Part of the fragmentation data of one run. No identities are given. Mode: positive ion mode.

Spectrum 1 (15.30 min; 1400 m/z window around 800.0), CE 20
strong, over 10%	124.098

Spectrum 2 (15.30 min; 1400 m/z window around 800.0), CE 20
strong, over 10%	124.096

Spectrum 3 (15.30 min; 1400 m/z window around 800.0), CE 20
strong, over 10%	124.095

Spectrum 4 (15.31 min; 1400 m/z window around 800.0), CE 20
strong, over 10%	124.097

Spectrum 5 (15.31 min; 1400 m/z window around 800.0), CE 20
strong, over 10%	124.099

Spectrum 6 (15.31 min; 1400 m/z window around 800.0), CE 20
strong, over 10%	124.097

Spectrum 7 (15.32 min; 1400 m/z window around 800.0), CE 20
strong, over 10%	124.094

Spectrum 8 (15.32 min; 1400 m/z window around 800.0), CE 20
strong, over 10%	124.092,124.099

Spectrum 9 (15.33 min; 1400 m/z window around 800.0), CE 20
strong, over 10%	124.097

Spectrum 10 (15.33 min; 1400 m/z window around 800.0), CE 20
strong, over 10%	124.097

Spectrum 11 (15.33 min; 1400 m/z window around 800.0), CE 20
strong, over 10%	124.093

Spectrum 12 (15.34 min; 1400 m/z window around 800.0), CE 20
strong, over 10%	124.097

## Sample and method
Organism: Centella asiatica
Instrument: Waters Synapt-XS
Preparation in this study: Callus homogenised in methanol (1:2 w/v), sonicated, centrifuged, concentrated. HSS T3 C18 column, water/acetonitrile with formic acid gradient, Synapt XS qTOF, positive ESI, m/z 100-1500.
Run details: treatment: white fluorescent light; extract: methanol; method: HSS T3 C18 reversed phase, positive ESI, Synapt XS; callus colour: white; material: callus
Dataset: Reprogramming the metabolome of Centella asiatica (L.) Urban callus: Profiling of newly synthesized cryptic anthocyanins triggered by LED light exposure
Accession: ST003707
